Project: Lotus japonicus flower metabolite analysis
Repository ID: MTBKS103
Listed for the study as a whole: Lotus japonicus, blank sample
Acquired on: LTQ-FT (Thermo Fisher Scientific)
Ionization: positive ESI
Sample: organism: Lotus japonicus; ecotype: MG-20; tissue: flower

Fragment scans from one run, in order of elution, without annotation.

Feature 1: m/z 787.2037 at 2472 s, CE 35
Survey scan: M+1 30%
624.9360 (100),
338.9964 (12),
287.1120 (11),
626.0853 (9),
321.1854 (3),
329.1382 (3),
769.2467 (2),
739.1511 (2),
766.8301 (1),
740.3483 (1)

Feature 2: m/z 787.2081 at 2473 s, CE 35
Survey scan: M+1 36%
624.8491 (100),
339.0457 (13),
287.2099 (11),
626.0338 (11),
321.2604 (4),
329.1153 (2),
768.1003 (2),
607.0111 (1),
739.8741 (1),
561.7444 (1)

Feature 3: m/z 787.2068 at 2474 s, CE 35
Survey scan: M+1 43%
624.8676 (100),
625.9615 (10),
287.1859 (10),
339.0212 (9),
321.0967 (5),
329.2478 (2),
739.9877 (1),
741.0256 (1),
738.9790 (1),
672.9943 (1)

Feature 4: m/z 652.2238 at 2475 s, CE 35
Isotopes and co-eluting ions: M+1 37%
308.6994 (100),
470.2245 (60),
470.8471 (53),
291.0890 (40),
634.7889 (22),
633.2800 (11),
634.1101 (11),
489.1113 (5),
441.2669 (5),
519.0923 (4),
429.0198 (4),
570.1346 (4),
617.1115 (4),
615.3281 (4),
606.7577 (3),
486.8420 (3),
586.7841 (3),
611.7888 (3)

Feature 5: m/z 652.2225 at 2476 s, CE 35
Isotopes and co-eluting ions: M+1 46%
308.7629 (100),
291.2419 (41),
634.4859 (20),
469.8362 (17),
633.5293 (9),
441.1780 (5),
245.0865 (4),
619.3883 (4),
617.0876 (4),
569.9426 (3),
273.0093 (3),
635.2748 (3),
627.3655 (3),
603.3583 (3),
489.2021 (2),
587.3497 (2),
607.0380 (2),
632.5256 (2)

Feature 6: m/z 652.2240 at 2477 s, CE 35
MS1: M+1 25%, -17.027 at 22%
470.6721 (100),
308.7688 (78),
291.1924 (34),
634.6597 (24),
469.7799 (17),
633.3025 (13),
245.1823 (6),
273.2374 (4),
339.0267 (3),
441.1712 (3),
634.0221 (3),
621.1680 (3),
364.9904 (3),
472.3338 (3),
591.5627 (2),
616.7107 (2),
307.7593 (2),
570.5644 (2)

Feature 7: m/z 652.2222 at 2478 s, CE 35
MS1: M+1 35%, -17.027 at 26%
470.5565 (100),
308.7352 (67),
291.0396 (47),
634.3757 (20),
307.9682 (8),
633.3139 (6),
441.1182 (5),
469.0418 (3),
273.1195 (3),
619.2960 (3),
570.5559 (3),
429.0582 (3),
588.1687 (3),
513.2950 (2),
616.9543 (2),
632.3749 (2),
607.1543 (2),
245.0468 (2)

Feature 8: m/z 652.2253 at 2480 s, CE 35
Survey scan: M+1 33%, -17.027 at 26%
470.7999 (100),
308.8684 (61),
291.0984 (35),
634.5663 (21),
469.8868 (18),
308.1213 (17),
633.3816 (9),
441.1970 (5),
578.0397 (3),
569.6537 (3),
460.2837 (3),
339.0193 (3),
522.8488 (3),
619.2148 (2),
472.8358 (2),
607.1112 (2),
244.9632 (2),
605.1545 (2)

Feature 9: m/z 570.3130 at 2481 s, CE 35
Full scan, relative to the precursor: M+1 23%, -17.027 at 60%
552.9211 (100),
535.0976 (83),
305.0376 (49),
287.2276 (10),
534.4162 (10),
517.1378 (9),
248.8839 (4),
231.0772 (1),
406.8665 (1),
550.9672 (1),
473.1016 (1),
498.8566 (1),
516.4341 (1),
491.1110 (1)

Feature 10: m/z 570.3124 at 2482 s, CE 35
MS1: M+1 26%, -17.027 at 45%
534.9590 (100),
552.9448 (99),
305.0638 (44),
516.9550 (9),
287.0928 (8),
248.9825 (4),
424.7396 (3),
551.6898 (3),
406.6870 (2),
543.8937 (2),
491.1414 (1),
395.2313 (1)

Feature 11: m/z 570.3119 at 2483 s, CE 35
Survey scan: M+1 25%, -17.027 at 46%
534.9048 (100),
552.9965 (81),
305.0888 (43),
552.3536 (9),
516.9444 (9),
287.1911 (8),
249.0078 (3),
499.1479 (2),
406.7012 (1),
490.8474 (1),
231.1316 (1),
395.2637 (1),
362.1707 (1)

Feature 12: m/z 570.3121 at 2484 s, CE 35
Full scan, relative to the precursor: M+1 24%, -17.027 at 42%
534.9369 (100),
552.9379 (90),
305.1658 (42),
552.3212 (18),
516.9374 (10),
287.1423 (8),
248.9549 (3),
499.2081 (2),
490.8255 (2),
406.7161 (2),
362.1924 (2),
455.2499 (1),
395.2251 (1)

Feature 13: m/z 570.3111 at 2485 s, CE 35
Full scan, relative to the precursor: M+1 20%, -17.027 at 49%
534.9418 (100),
552.9345 (92),
305.0800 (37),
287.1095 (8),
516.9359 (6),
395.2615 (3),
248.8669 (2),
406.4069 (2),
424.5177 (2),
473.0300 (2),
362.1385 (1),
481.0432 (1),
490.8473 (1),
499.1429 (1),
407.1750 (1),
231.1904 (1)

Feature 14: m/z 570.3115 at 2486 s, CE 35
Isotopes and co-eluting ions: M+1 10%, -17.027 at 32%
534.9240 (100),
552.9790 (89),
305.0474 (41),
287.2792 (10),
516.8437 (9),
552.2910 (9),
395.2956 (5),
362.0476 (4),
248.9615 (4),
406.7915 (3),
491.0177 (3),
424.8185 (2),
544.2231 (2),
490.0892 (1),
553.8882 (1),
506.7771 (1),
363.0613 (1)

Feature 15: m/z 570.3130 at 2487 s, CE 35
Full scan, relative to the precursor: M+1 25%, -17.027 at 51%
535.0416 (100),
553.0053 (89),
305.1908 (38),
552.3879 (23),
516.8562 (14),
534.4042 (13),
287.0023 (7),
395.2502 (4),
407.2316 (4),
361.9823 (3),
491.1343 (3),
406.3846 (2),
511.3029 (2),
479.5681 (2),
545.0278 (2),
363.1088 (2),
517.5451 (2),
248.9435 (2)

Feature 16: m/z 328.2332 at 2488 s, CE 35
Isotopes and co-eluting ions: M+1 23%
283.1048 (100),
284.0746 (12),
133.0914 (4),
250.9125 (3),
177.1186 (2),
252.9759 (1),
175.0350 (1)

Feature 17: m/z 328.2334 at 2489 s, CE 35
283.1518 (100),
284.2866 (10),
250.9487 (4),
133.0405 (3),
176.9547 (2),
252.9893 (2),
221.1635 (1)

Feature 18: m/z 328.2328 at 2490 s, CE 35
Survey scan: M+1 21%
283.1201 (100),
284.1915 (11),
133.0463 (3),
250.9065 (3),
177.1749 (2),
252.8434 (1),
221.1211 (1),
309.0374 (1)

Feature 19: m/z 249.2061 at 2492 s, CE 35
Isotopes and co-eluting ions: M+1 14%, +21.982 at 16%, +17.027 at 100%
173.0180 (100),
115.0032 (31),
117.0442 (13),
174.0324 (11),
174.9883 (8),
230.9567 (6),
100.9307 (6),
116.1571 (3),
191.0609 (1),
97.0839 (1),
133.0078 (1)

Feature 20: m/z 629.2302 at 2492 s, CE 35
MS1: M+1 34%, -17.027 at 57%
611.8280 (100),
593.8857 (34),
585.2589 (6),
593.1997 (5),
305.1321 (2),
586.3546 (2),
612.7946 (1),
609.2328 (1),
582.9086 (1)

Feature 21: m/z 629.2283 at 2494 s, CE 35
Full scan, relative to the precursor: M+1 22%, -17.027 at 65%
611.8633 (100),
593.9816 (34),
593.3057 (6),
585.2198 (4),
436.0129 (1),
586.2366 (1),
305.0734 (1)

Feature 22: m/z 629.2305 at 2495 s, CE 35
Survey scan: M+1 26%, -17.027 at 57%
611.8889 (100),
593.7812 (37),
585.1852 (7),
305.1779 (3),
586.2253 (1),
435.9705 (1)

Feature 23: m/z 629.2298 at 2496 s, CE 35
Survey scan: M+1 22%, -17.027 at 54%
611.8828 (100),
593.7876 (36),
585.2073 (7),
305.1282 (2),
586.2101 (2),
543.3083 (1)

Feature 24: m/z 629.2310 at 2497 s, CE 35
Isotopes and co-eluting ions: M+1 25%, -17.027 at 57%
611.8896 (100),
593.8886 (31),
585.1609 (9),
593.2677 (6),
586.2703 (3),
305.0711 (2),
543.2513 (1),
609.7784 (1)

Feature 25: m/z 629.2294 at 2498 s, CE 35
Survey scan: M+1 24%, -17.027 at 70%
612.0146 (100),
593.9458 (41),
611.3287 (15),
585.1991 (13),
593.1397 (6),
586.3034 (4),
543.2248 (2),
305.1508 (2)

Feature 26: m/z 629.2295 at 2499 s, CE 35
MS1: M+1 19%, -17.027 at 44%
611.9156 (100),
593.8748 (38),
585.1871 (15),
586.2087 (5),
593.0836 (3),
305.0924 (3),
543.1288 (2),
609.3457 (1),
610.3260 (1),
436.0240 (1)

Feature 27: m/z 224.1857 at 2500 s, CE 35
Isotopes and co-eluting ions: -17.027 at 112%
207.1205 (100),
183.0114 (1)

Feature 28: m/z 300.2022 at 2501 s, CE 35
283.1105 (100),
284.1285 (6)

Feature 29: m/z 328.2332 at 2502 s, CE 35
283.1558 (100),
284.1525 (9),
133.1098 (4),
250.8756 (3),
177.1807 (2),
253.0712 (1)

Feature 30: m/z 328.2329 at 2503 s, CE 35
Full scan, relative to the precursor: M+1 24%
283.1413 (100),
284.1797 (12),
133.0992 (3),
250.9951 (3),
177.1143 (2),
252.7227 (1),
221.0933 (1)

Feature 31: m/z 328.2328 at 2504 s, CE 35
283.1656 (100),
284.1742 (11),
251.0691 (3),
133.1243 (3),
177.0096 (2),
252.9545 (1),
174.9390 (1),
221.1408 (1)

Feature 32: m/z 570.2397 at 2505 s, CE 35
424.7392 (100),
406.9892 (83),
388.8686 (58),
248.8450 (43),
230.9532 (40),
534.8972 (29),
406.3731 (27),
553.0891 (16),
302.8839 (13),
304.9774 (12),
408.0606 (10),
425.7805 (9),
389.9585 (8),
260.8778 (7),
370.9156 (7),
213.0025 (5),
273.0634 (5),
517.1285 (4)

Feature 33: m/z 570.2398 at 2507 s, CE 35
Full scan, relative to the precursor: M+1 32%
406.8401 (100),
424.7774 (94),
388.9073 (57),
231.0862 (35),
248.8922 (34),
535.0792 (15),
407.9442 (13),
302.9301 (11),
552.9814 (9),
389.8214 (8),
460.0018 (7),
260.8052 (7),
370.9734 (6),
305.0694 (6),
320.7183 (6),
425.9371 (5),
272.9633 (4),
213.0180 (3)

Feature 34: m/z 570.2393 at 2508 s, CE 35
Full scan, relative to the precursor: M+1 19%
424.6914 (100),
406.9405 (82),
388.9363 (54),
248.8280 (49),
230.9692 (41),
406.2156 (11),
302.8410 (11),
553.1650 (9),
407.9968 (9),
535.0251 (9),
389.9412 (8),
260.8118 (8),
320.7450 (7),
459.9760 (7),
425.9643 (6),
213.0125 (6),
249.9246 (5),
370.8668 (5)

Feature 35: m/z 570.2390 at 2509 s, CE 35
424.7937 (100),
406.8981 (90),
388.9272 (64),
230.9795 (39),
248.8401 (38),
406.2280 (15),
302.8885 (10),
425.9156 (9),
534.9816 (8),
407.8920 (8),
260.8464 (8),
389.9942 (8),
370.8600 (7),
460.0989 (6),
273.1589 (6),
213.0026 (5),
320.8913 (5),
231.9408 (4)

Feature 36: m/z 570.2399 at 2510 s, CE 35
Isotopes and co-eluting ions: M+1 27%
424.6754 (100),
406.8879 (89),
388.8816 (57),
248.8318 (42),
230.9084 (36),
406.0887 (14),
408.0107 (14),
302.8953 (12),
389.9036 (10),
425.7305 (10),
459.9485 (8),
370.7943 (8),
260.8791 (8),
534.8956 (7),
320.7006 (6),
285.0302 (4),
213.0709 (4),
232.0957 (4)

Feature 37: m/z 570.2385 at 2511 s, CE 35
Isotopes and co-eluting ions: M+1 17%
406.8463 (100),
424.7483 (88),
388.8778 (53),
248.9415 (43),
230.9384 (39),
408.0421 (12),
302.9376 (12),
260.8959 (11),
425.7786 (8),
370.9661 (7),
389.9856 (7),
460.1659 (7),
248.2910 (6),
212.9267 (5),
535.1094 (5),
273.0032 (5),
320.7233 (5),
285.0771 (4)

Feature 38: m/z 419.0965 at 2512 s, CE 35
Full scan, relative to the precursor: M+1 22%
287.0947 (100),
288.0962 (6)

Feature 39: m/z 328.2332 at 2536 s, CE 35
283.1855 (100),
284.1545 (12),
251.0328 (3),
133.0796 (3),
176.9828 (2),
252.9916 (2),
246.0117 (1),
246.9659 (1)

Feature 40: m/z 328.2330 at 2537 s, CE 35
283.0895 (100),
284.2288 (11),
133.0276 (4),
250.9506 (3),
177.0841 (2),
246.0867 (1),
252.7687 (1)

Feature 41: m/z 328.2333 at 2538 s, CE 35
283.1310 (100),
284.1658 (11),
177.0708 (3),
250.8448 (3),
246.2153 (2),
133.0471 (2),
252.9649 (1),
175.0266 (1),
221.1563 (1)

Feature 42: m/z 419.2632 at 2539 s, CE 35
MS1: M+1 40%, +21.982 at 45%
287.0827 (100),
239.0108 (27),
400.9645 (17),
221.1949 (11),
288.0663 (9),
383.2209 (7),
143.0315 (7),
203.2534 (5),
256.8521 (5),
400.2971 (4),
305.0341 (2),
373.0703 (1),
340.8671 (1)

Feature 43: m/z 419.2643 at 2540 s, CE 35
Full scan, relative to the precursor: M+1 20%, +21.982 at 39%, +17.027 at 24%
287.1213 (100),
239.0522 (51),
401.0959 (33),
221.1361 (26),
383.1483 (13),
400.3780 (11),
143.0430 (10),
288.0790 (9),
256.7982 (6),
305.0760 (5),
157.1031 (3),
365.2673 (2),
347.2900 (2),
161.1486 (1),
373.0063 (1)

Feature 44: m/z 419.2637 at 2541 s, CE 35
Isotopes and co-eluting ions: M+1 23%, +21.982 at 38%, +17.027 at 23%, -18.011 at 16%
287.1138 (100),
239.0206 (89),
400.8998 (58),
221.2301 (37),
383.0680 (19),
256.8813 (14),
400.2791 (10),
305.0399 (7),
288.2005 (6),
157.1560 (5),
365.2055 (3),
147.0812 (2),
161.0999 (2),
373.1550 (2),
372.2643 (2),
329.2382 (2),
133.0778 (1),
163.1105 (1)

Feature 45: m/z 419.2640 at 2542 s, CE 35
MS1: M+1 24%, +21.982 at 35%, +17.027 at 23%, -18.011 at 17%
239.0278 (100),
287.0152 (69),
400.9441 (54),
221.2640 (36),
143.0883 (26),
383.1722 (22),
400.3262 (17),
203.2379 (14),
256.9928 (12),
305.0156 (8),
157.1290 (6),
288.1707 (3),
365.0316 (2),
347.1939 (2),
161.1562 (1),
147.1889 (1),
256.3118 (1),
373.3888 (1)

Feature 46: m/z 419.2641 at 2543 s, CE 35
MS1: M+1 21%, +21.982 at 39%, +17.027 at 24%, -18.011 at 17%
239.0474 (100),
400.8719 (63),
287.0649 (51),
221.1984 (44),
143.1334 (23),
383.1971 (22),
203.1472 (17),
256.9754 (13),
305.0485 (8),
400.1915 (7),
157.1754 (4),
365.2401 (3),
147.1102 (3),
347.2267 (2),
372.2536 (2),
133.0309 (2),
193.1187 (1),
125.1544 (1)

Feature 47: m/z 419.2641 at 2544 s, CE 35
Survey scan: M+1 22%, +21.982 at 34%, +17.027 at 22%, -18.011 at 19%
239.0119 (100),
400.8793 (66),
287.0716 (47),
221.1989 (43),
143.1809 (23),
383.2365 (22),
203.2177 (16),
256.9624 (12),
400.1358 (10),
305.0159 (7),
157.0667 (4),
147.1861 (3),
288.0531 (3),
365.1850 (3),
161.0879 (2),
163.1637 (2),
347.2402 (1),
125.1102 (1)

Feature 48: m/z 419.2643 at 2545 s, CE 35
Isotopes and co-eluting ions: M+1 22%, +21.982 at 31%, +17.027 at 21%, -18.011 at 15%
239.0433 (100),
401.0096 (62),
287.1189 (44),
221.1759 (39),
143.0545 (24),
383.1877 (23),
203.1825 (18),
256.9217 (12),
400.1899 (9),
305.0004 (7),
365.1929 (3),
347.2357 (2),
161.1342 (2),
329.2469 (2),
183.2272 (1),
281.0687 (1)

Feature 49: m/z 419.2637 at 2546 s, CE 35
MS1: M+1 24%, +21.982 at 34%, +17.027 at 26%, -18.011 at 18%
239.0270 (100),
400.8906 (68),
287.1361 (56),
221.1866 (45),
143.1161 (26),
383.0407 (24),
203.1844 (20),
256.9863 (14),
305.0112 (10),
400.2117 (9),
157.1510 (5),
365.2277 (3),
161.0542 (2),
163.1170 (2),
347.2843 (2),
288.2059 (2),
256.0787 (2),
125.0922 (1)

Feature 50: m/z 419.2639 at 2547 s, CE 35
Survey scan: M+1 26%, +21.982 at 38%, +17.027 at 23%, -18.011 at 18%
239.1212 (100),
400.9456 (56),
287.1033 (54),
221.1166 (41),
143.1566 (24),
383.0139 (21),
256.8181 (14),
400.2892 (12),
304.9541 (8),
157.0444 (6),
347.1428 (3),
161.0856 (2),
135.1538 (2),
365.2065 (2),
147.1366 (2),
288.0040 (2),
133.1651 (1),
125.0925 (1)

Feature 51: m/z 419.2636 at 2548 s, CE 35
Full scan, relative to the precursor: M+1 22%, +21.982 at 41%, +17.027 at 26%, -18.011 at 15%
239.0083 (100),
287.1151 (75),
400.8734 (72),
221.1458 (47),
143.1366 (24),
383.0958 (20),
203.2336 (18),
256.8033 (12),
304.9214 (8),
157.1090 (6),
288.1670 (2),
161.0835 (2),
347.3073 (2),
365.0689 (2),
372.0161 (2),
399.4861 (2),
135.1350 (1),
329.2350 (1)

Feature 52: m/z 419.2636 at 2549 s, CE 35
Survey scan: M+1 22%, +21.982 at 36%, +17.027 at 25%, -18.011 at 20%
239.0023 (100),
287.0989 (91),
400.8575 (63),
221.1373 (40),
383.1689 (26),
143.0845 (23),
203.2046 (16),
257.0725 (10),
305.1239 (10),
399.9192 (7),
157.1299 (7),
288.1296 (6),
365.0422 (4),
347.2922 (2),
135.0954 (2),
373.2183 (2),
372.2756 (1),
183.2017 (1)

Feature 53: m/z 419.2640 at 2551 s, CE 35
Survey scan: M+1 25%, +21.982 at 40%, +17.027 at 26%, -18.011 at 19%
287.1162 (100),
239.1165 (82),
400.9663 (57),
221.1644 (32),
143.0355 (20),
383.0773 (20),
203.2481 (13),
256.7806 (9),
305.0497 (9),
400.3282 (7),
288.1837 (6),
157.1124 (5),
399.4636 (3),
365.1858 (2),
161.0952 (2),
347.2518 (2),
147.1711 (1),
373.0921 (1)

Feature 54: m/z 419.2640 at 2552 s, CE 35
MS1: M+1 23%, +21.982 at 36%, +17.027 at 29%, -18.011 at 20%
287.0892 (100),
238.9701 (58),
400.8670 (46),
221.2014 (28),
143.0136 (17),
383.0904 (16),
203.0937 (10),
256.9261 (9),
400.1456 (8),
288.1328 (8),
304.9758 (7),
157.0031 (3),
373.2256 (2),
372.1082 (1),
365.1926 (1),
347.1884 (1),
161.2037 (1),
147.0203 (1)

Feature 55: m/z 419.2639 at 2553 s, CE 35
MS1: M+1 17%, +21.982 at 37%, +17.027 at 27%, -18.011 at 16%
287.1505 (100),
239.1200 (50),
400.9491 (30),
221.1363 (21),
143.0911 (11),
383.0205 (9),
288.2115 (9),
203.1537 (8),
257.0403 (5),
400.3409 (5),
305.1174 (4),
157.0705 (3),
373.2395 (3),
332.2954 (2),
395.9023 (2),
382.2187 (2),
338.9542 (2),
256.2868 (1)

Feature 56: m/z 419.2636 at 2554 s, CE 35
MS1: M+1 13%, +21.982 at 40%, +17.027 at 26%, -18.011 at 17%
287.0686 (100),
239.0876 (30),
400.9247 (29),
221.1895 (14),
288.1229 (12),
383.0596 (11),
143.0118 (10),
203.1707 (7),
400.2300 (6),
257.1266 (3),
305.0958 (3),
157.1219 (2),
372.3766 (2),
373.2681 (2),
374.2162 (2),
256.3043 (2),
399.4507 (2),
332.1376 (1)

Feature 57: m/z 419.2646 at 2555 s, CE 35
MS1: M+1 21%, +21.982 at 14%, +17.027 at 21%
287.0453 (100),
239.1550 (27),
400.9774 (26),
221.1390 (16),
288.1804 (12),
383.0541 (11),
143.0382 (7),
400.3446 (4),
373.1452 (4),
203.2217 (4),
257.0554 (4),
304.8865 (3),
149.0421 (2),
378.4371 (2),
274.7413 (2),
157.0796 (2),
402.1872 (2),
132.9281 (1)

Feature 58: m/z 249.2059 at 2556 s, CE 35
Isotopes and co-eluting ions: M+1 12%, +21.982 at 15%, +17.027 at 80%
173.0128 (100),
114.9232 (34),
117.0048 (11),
174.0257 (10),
175.0110 (9),
100.9832 (6),
231.0069 (5),
116.0347 (3),
132.9397 (2),
229.2582 (2),
232.1069 (1),
117.9132 (1)

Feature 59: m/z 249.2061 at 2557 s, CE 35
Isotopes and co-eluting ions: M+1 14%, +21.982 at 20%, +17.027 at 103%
172.9599 (100),
114.9603 (30),
116.9713 (12),
174.0386 (12),
175.0174 (5),
230.9784 (5),
100.9489 (5),
133.0420 (2),
115.9674 (2),
191.1503 (2)

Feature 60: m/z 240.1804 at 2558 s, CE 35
195.1373 (100),
133.0737 (16),
196.1037 (7),
89.0181 (6),
177.0036 (4),
221.0971 (2),
151.1385 (2)

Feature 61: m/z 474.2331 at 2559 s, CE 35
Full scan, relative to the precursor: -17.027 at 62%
456.9394 (100),
456.2625 (31),
208.9751 (20),
438.8823 (12),
464.0897 (11),
428.5087 (9),
427.0657 (8),
362.2754 (8),
317.1986 (6),
191.1633 (6),
459.2628 (6),
454.8087 (6),
392.3001 (5),
430.4146 (5),
248.9886 (4),
465.3651 (4),
357.1516 (4),
461.4638 (4)

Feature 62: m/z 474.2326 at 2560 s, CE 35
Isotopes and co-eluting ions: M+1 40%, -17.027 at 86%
457.0204 (100),
209.1420 (16),
455.1165 (7),
456.2384 (7),
429.1988 (7),
427.8642 (4),
384.2148 (3),
383.4176 (3),
437.2074 (3),
337.8206 (3),
438.1137 (3),
432.2921 (3),
191.0846 (3),
446.2035 (3),
426.9208 (2),
451.1901 (2),
357.1188 (2),
463.5664 (2)

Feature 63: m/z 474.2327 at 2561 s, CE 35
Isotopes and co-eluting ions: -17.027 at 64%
456.8319 (100),
209.0364 (7),
439.1648 (5),
454.8614 (4),
429.4389 (4),
393.0118 (3),
317.1016 (3),
397.9092 (2),
363.1757 (2),
437.1410 (2),
293.0667 (2),
463.9318 (2),
191.1629 (2),
357.3144 (2),
450.9811 (2),
281.1200 (2),
406.9676 (2),
419.1723 (1)

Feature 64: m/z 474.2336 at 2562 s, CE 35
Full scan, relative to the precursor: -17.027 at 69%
456.8577 (100),
209.0756 (11),
438.9929 (4),
454.8711 (4),
311.0391 (3),
357.1987 (3),
428.9110 (3),
190.8848 (2),
317.1438 (2),
427.9869 (2),
401.1522 (2),
411.3012 (2),
460.2961 (2),
174.0953 (2),
327.0685 (2),
370.3424 (1),
414.9298 (1),
437.0530 (1)

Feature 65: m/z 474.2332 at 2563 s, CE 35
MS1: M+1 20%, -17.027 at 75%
457.0122 (100),
456.4086 (20),
209.1021 (13),
455.2735 (7),
463.5129 (3),
406.8898 (3),
439.1202 (3),
311.1738 (3),
191.1797 (3),
428.4630 (3),
438.4986 (3),
427.2039 (3),
401.3492 (2),
334.9659 (2),
330.8774 (2),
437.1246 (1),
368.2085 (1),
361.6599 (1)

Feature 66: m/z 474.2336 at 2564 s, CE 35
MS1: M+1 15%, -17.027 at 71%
456.8330 (100),
209.2125 (9),
438.8559 (6),
426.9932 (4),
383.8275 (2),
392.4257 (2),
191.1983 (2),
363.0662 (1),
455.0908 (1),
410.1938 (1),
327.0153 (1),
429.1629 (1),
317.0613 (1),
430.1957 (1),
401.3655 (1)

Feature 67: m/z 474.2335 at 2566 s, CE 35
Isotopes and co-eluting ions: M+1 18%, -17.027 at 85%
456.8622 (100),
209.1548 (6),
429.0067 (4),
317.1244 (3),
438.9490 (2),
340.9089 (2),
357.3294 (1),
416.3040 (1),
311.1313 (1),
412.4997 (1),
191.0269 (1),
281.1688 (1),
426.9885 (1),
304.8092 (1)

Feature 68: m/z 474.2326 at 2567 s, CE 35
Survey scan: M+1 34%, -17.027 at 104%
456.8161 (100),
209.0910 (6),
401.2867 (3),
385.2655 (3),
427.0142 (2),
429.3036 (2),
455.1592 (2),
317.1847 (2),
311.2126 (1),
414.7236 (1),
439.3192 (1),
445.5150 (1),
393.9898 (1)

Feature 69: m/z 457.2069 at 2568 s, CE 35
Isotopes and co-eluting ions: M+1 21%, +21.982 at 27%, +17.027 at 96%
209.1149 (100),
191.1146 (39),
438.9097 (28),
173.1811 (7),
421.0546 (6),
135.1600 (3),
395.1594 (3),
447.3890 (2),
149.0451 (2),
210.0333 (2),
420.3477 (1)

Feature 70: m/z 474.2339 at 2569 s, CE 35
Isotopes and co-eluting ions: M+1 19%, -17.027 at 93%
456.9487 (100),
456.3212 (21),
209.0326 (5),
440.1653 (5),
357.2495 (3),
457.8405 (3),
454.8310 (3),
415.1408 (3),
403.2589 (2),
384.9556 (2),
466.3503 (2),
351.0387 (2),
427.2837 (2),
317.1822 (2),
439.0958 (2),
371.0201 (2),
411.2062 (2),
463.7432 (2)

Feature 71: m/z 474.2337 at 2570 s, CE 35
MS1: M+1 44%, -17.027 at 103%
457.0930 (100),
456.4343 (24),
209.0195 (7),
442.8581 (7),
438.4914 (6),
311.2858 (5),
455.2699 (3),
433.2957 (3),
415.1571 (3),
313.3347 (3),
465.0193 (3),
431.1048 (3),
449.9103 (3),
317.2581 (2),
409.9613 (2),
337.1549 (2),
417.4680 (2),
437.0727 (2)

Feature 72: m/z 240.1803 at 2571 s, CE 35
195.0603 (100),
133.1268 (15),
196.0916 (7),
89.0956 (5),
177.0850 (3),
221.0112 (1),
151.0688 (1)

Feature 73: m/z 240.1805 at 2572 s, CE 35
195.1109 (100),
133.0246 (15),
196.1908 (7),
88.9652 (6),
177.1070 (2),
221.0746 (1),
151.1399 (1),
134.1228 (1)

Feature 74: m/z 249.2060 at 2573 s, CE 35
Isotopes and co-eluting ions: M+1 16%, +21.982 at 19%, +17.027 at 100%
172.9786 (100),
114.9370 (30),
116.9749 (12),
174.0530 (11),
175.0496 (8),
101.0388 (7),
230.9942 (5),
115.9692 (3),
132.9974 (2),
191.2054 (1)
